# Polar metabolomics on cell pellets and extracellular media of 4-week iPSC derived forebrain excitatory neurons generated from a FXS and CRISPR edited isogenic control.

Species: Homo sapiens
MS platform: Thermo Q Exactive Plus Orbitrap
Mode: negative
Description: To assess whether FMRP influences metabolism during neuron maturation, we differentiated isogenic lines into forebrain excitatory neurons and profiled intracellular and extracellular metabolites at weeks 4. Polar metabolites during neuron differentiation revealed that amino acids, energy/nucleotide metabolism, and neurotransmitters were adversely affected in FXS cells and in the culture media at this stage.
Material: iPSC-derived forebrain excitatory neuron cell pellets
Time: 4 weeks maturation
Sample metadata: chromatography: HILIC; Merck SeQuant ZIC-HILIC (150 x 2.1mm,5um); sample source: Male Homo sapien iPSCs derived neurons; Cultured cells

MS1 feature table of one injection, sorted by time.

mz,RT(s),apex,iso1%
148.070,8,1.0e5,-
171.030,8,7.2e4,-
166.025,8,6.8e4,-
195.052,8,6.4e4,-
234.063,8,6.1e4,-
220.084,9,1.2e5,-
96.032,9,1.2e5,-
182.056,9,1.1e5,-
221.068,9,1.0e5,-
204.052,9,9.3e4,-
194.057,9,9.1e4,-
96.019,9,9.0e4,-
192.041,9,8.6e4,-
143.082,9,7.9e4,-
178.081,9,7.8e4,-
112.003,9,7.8e4,-
148.014,9,7.5e4,-
174.030,9,7.5e4,-
108.027,9,7.4e4,-
148.087,9,7.0e4,-
155.082,9,6.9e4,-
247.095,9,6.8e4,-
174.086,9,6.6e4,-
279.112,9,6.4e4,-
233.104,9,6.4e4,-
229.092,9,5.6e4,-
287.127,9,5.6e4,-
242.116,9,5.4e4,-
224.068,9,5.2e4,-
121.028,11,3.1e5,-
220.146,11,5.7e4,-
220.084,14,1.1e5,-
173.065,14,8.1e4,-
122.966,14,6.5e4,-
185.118,14,5.7e4,-
136.990,15,6.9e4,-
114.933,15,6.3e4,-
117.055,17,5.5e4,-
126.904,18,5.6e4,-
135.011,18,5.5e4,-
195.905,20,9.3e4,-
120.032,24,1.1e5,-
164.115,24,8.5e4,-
138.019,24,7.7e4,-
123.044,24,7.6e4,-
104.024,25,4.2e5,-
115.014,25,4.0e5,-
106.036,25,2.6e5,-
229.084,25,2.6e5,-
118.004,25,2.5e5,-
227.105,25,2.0e5,4
106.044,25,2.0e5,-
244.084,25,1.7e5,-
85.003,25,1.7e5,-
139.014,25,1.6e5,-
249.089,25,1.5e5,-
96.032,25,1.3e5,-
215.068,25,1.3e5,-
148.070,25,1.3e5,-
226.085,25,1.2e5,-
163.069,25,1.2e5,-
147.075,25,1.0e5,-
160.087,25,1.0e5,-
221.068,25,1.0e5,-
201.041,25,9.7e4,-
129.029,25,9.5e4,-
148.087,25,8.9e4,-
140.034,25,8.6e4,-
178.081,25,8.6e4,-
82.048,25,8.4e4,-
224.058,25,8.1e4,-
112.014,25,8.0e4,-
147.038,25,8.0e4,-
108.027,25,7.8e4,-
236.094,25,7.8e4,-
154.025,25,7.4e4,-
206.046,25,7.3e4,-
232.120,25,6.7e4,-
292.132,25,6.6e4,-
211.082,25,6.6e4,-
176.071,25,6.5e4,-
229.109,25,6.1e4,-
225.078,25,6.0e4,-
270.100,25,5.8e4,-
235.083,25,5.6e4,-
121.028,27,2.9e5,-
243.100,30,3.1e5,-
226.110,30,1.8e5,-
227.068,30,1.7e5,-
106.036,30,1.4e5,-
220.084,30,1.4e5,-
154.086,30,1.3e5,-
134.059,30,1.3e5,-
238.073,30,1.1e5,-
280.096,30,9.6e4,-
235.074,30,8.9e4,-
233.104,30,8.0e4,-
283.095,30,7.8e4,-
293.127,30,7.4e4,-
205.109,30,7.3e4,-
